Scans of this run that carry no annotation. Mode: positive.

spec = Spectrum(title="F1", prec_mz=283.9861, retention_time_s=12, m_z=[130.9583,204.9448,206.9184,222.9556,224.9549,234.9158,238.9130,240.9631,242.9450,250.9492,252.9264,253.9292,258.9732,260.9585], ab=[17,36,22,24,15,52,15,34,42,25,100,18,40,20])

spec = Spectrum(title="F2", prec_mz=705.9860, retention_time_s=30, m_z=[430.0576,571.3792,574.7076,602.0212,622.0359,637.9766,644.0112,645.0115,646.8057,669.9796,677.9927,685.9644,689.9894,705.9811], ab=[5,4,5,26,25,5,100,23,4,5,5,4,4,29])

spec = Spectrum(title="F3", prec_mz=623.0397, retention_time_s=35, m_z=[289.9422,331.9533,351.9580,393.9691,413.9756,415.9736,455.9858,457.9812,475.9931,477.9904,540.0055,541.0071,558.0161,623.0317], ab=[7,13,8,22,15,13,18,7,21,38,95,11,34,100])

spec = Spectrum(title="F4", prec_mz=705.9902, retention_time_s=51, m_z=[583.7734,584.3456,586.9531,602.0060,602.0369,622.0240,644.0096,645.0243,646.0291,685.2762,685.9896,690.0048,705.9813], ab=[3,3,4,10,7,8,100,13,4,3,8,3,50])

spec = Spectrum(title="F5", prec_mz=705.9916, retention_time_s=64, m_z=[146.9971,247.1365,481.0115,488.8322,505.3524,568.8649,574.7975,602.0143,607.7667,622.0290,644.0107,645.0118,646.0123,685.9694], ab=[6,5,5,4,5,6,4,11,4,12,100,26,4,7])

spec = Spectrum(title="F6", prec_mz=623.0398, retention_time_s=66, m_z=[289.9409,331.9539,351.9594,393.9709,413.9767,415.9720,455.9876,457.9829,475.9946,477.9885,540.0057,541.0106,558.0168,623.0328], ab=[7,11,9,22,15,14,20,7,24,38,96,12,32,100])

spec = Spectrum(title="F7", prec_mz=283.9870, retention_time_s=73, m_z=[202.9545,204.9416,205.9397,206.9279,210.9736,222.9537,224.9318,234.9172,236.9328,240.9636,241.9646,242.9442,252.9259,258.9673], ab=[13,18,12,16,17,35,20,18,22,52,23,26,100,24])

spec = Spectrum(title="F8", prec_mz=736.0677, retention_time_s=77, m_z=[115.0342,116.0735,131.0044,149.0110,461.9874,509.3149,541.7396,544.7947,607.0473,622.0318,623.0144,644.0129,645.0056,677.9619], ab=[8,3,9,3,4,4,3,3,3,20,6,100,20,4])

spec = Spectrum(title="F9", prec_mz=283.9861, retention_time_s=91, m_z=[184.9598,192.9618,204.9448,206.9234,222.9519,224.9326,226.9503,234.9160,240.9629,242.9419,252.9298,258.9717,260.9542,266.9070], ab=[15,22,47,30,19,15,17,43,100,23,86,27,22,18])

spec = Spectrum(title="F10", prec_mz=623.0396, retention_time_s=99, m_z=[289.9413,331.9524,351.9606,393.9701,413.9754,415.9728,455.9877,457.9829,475.9932,477.9893,540.0060,541.0070,558.0164,623.0323], ab=[9,13,10,22,13,13,20,7,22,40,97,12,34,100])

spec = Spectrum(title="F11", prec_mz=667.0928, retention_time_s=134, m_z=[540.0093,622.0297,623.0354], ab=[11,100,15])

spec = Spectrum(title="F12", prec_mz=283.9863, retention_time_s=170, m_z=[192.9611,204.9393,206.9250,222.9552,224.9340,226.9416,234.9219,236.9348,240.9623,250.9400,252.9248,258.9744,266.9131,268.9539], ab=[18,12,13,14,20,11,18,21,39,11,100,55,15,13])

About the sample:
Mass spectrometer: maXis
Study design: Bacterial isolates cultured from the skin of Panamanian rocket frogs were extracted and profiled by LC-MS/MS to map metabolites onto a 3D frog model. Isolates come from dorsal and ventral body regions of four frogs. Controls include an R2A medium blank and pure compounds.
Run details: material: viscosin; run type: standard
Title: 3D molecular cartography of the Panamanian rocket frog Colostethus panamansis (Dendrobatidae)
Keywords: Colostethus panamansis, 3D molecular cartography, skin-associated bacteria
Accession: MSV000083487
